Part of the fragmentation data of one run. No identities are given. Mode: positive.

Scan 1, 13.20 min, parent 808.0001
52.059 ... 9
93.982 ... 16
125.930 ... 10
162.823 ... 10
167.139 ... 10
216.989 ... 18
306.939 ... 13
316.010 ... 8
361.412 ... 9
435.891 ... 17
457.432 ... 9
485.878 ... 9
537.299 ... 9
542.505 ... 12
698.746 ... 8
755.046 ... 10
805.568 ... 8
807.998 ... 100

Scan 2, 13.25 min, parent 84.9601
40.969 ... 100
41.005 ... 12
49.481 ... 8
51.467 ... 11
59.880 ... 8
68.581 ... 12

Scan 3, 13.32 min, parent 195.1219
55.981 ... 31
136.047 ... 100
157.004 ... 34
180.819 ... 30

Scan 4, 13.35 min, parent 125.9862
40.969 ... 100
43.223 ... 7
48.621 ... 10
50.304 ... 12
84.960 ... 60
85.034 ... 10
95.694 ... 9
103.343 ... 8

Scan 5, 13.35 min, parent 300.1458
41.963 ... 11
45.036 ... 80
80.087 ... 11
97.098 ... 20
106.066 ... 100
106.093 ... 16
133.079 ... 13
141.814 ... 11
206.946 ... 18
211.246 ... 9
226.818 ... 11
234.293 ... 8
250.187 ... 8
270.090 ... 21
276.083 ... 11
282.128 ... 19
282.187 ... 12

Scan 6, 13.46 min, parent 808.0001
227.836 ... 11
266.795 ... 12
283.298 ... 20
289.734 ... 7
308.085 ... 9
359.884 ... 8
359.938 ... 7
386.283 ... 7
390.820 ... 8
393.706 ... 8
450.547 ... 7
476.817 ... 10
489.086 ... 8
503.766 ... 9
603.351 ... 8
633.971 ... 7
692.818 ... 8
807.992 ... 100

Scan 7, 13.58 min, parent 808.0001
171.078 ... 40
211.221 ... 28
317.933 ... 30
328.081 ... 34
394.322 ... 28
400.781 ... 28
447.213 ... 28
509.688 ... 36
525.606 ... 49
549.228 ... 28
561.234 ... 40
594.579 ... 33
600.361 ... 31
634.881 ... 100
645.546 ... 33
722.309 ... 33
777.305 ... 40
804.068 ... 31

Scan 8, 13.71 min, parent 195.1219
45.035 ... 100
45.067 ... 11
97.087 ... 11
101.064 ... 8
108.079 ... 6
124.091 ... 35
180.071 ... 9
182.166 ... 9

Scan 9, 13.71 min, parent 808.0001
126.983 ... 8
180.162 ... 9
206.208 ... 7
252.282 ... 9
319.712 ... 10
330.123 ... 7
362.165 ... 7
451.145 ... 15
470.342 ... 8
472.860 ... 7
477.880 ... 9
479.095 ... 6
576.937 ... 9
622.294 ... 24
622.348 ... 18
632.377 ... 7
691.295 ... 7
807.988 ... 100

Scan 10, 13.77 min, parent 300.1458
54.895 ... 10
56.926 ... 12
69.996 ... 10
96.025 ... 20
96.111 ... 14
106.064 ... 100
106.118 ... 10
126.053 ... 8
127.142 ... 9
130.168 ... 10
133.092 ... 23
172.921 ... 8
197.986 ... 8
205.195 ... 18
246.025 ... 8
290.889 ... 12

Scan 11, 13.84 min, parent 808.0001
170.122 ... 6
176.794 ... 6
186.814 ... 7
289.177 ... 7
310.851 ... 6
469.718 ... 6
483.740 ... 6
527.748 ... 10
529.762 ... 6
593.332 ... 7
600.165 ... 8
627.647 ... 6
630.730 ... 7
666.673 ... 6
670.863 ... 6
675.962 ... 8
719.602 ... 11
807.991 ... 100

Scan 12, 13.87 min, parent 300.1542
46.024 ... 9
67.050 ... 31
75.937 ... 8
106.066 ... 100
106.099 ... 12
171.203 ... 8
184.960 ... 9
201.876 ... 17
213.079 ... 11
237.087 ... 23
241.264 ... 12
258.801 ... 9
270.717 ... 8
300.152 ... 80

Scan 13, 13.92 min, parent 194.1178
59.074 ... 11
77.041 ... 8
106.062 ... 19
107.047 ... 62
107.085 ... 11
135.041 ... 100
135.082 ... 10
194.119 ... 16

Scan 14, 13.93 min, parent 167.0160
40.969 ... 30
68.050 ... 14
81.041 ... 5
81.063 ... 3
84.960 ... 100
85.009 ... 4
85.029 ... 3
108.053 ... 8
122.990 ... 11

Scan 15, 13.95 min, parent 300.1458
45.035 ... 11
87.930 ... 7
106.066 ... 100
127.132 ... 8
143.836 ... 11
147.025 ... 46
153.853 ... 8
164.962 ... 9
227.208 ... 7
249.815 ... 9
300.148 ... 54

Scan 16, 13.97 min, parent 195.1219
45.033 ... 83
45.048 ... 36
60.042 ... 100
81.009 ... 9
93.038 ... 20
100.927 ... 9
128.118 ... 9
147.849 ... 9
190.833 ... 12

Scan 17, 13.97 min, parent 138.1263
79.051 ... 100
79.075 ... 17
79.100 ... 13
81.024 ... 10
94.067 ... 30
111.128 ... 10

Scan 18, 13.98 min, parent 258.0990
58.062 ... 41
91.043 ... 7
93.054 ... 81
93.112 ... 7
106.066 ... 91
106.111 ... 15
106.145 ... 10
216.988 ... 36
217.019 ... 22
222.075 ... 8
230.065 ... 8
240.078 ... 13
240.111 ... 13
250.114 ... 11
258.098 ... 100

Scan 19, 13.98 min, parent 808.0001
80.087 ... 9
175.125 ... 8
195.898 ... 10
207.787 ... 8
354.737 ... 15
365.189 ... 11
498.010 ... 15
525.606 ... 12
543.883 ... 8
548.461 ... 10
587.874 ... 9
615.332 ... 8
636.268 ... 9
660.961 ... 10
797.825 ... 8
804.752 ... 9
805.094 ... 9
808.004 ... 100

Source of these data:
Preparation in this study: Urine frozen at -80 C; analysed by Q-TOF LC-MS/MS in positive mode; pooled group samples injected at two volumes.
Sample: method: Q-TOF LC-MS/MS positive mode; run type: pooled QC
Title: Metabolomics Workbench ST000329 - GNPS - Minimal change disease and focal segmental sclerosis in urine
Accession: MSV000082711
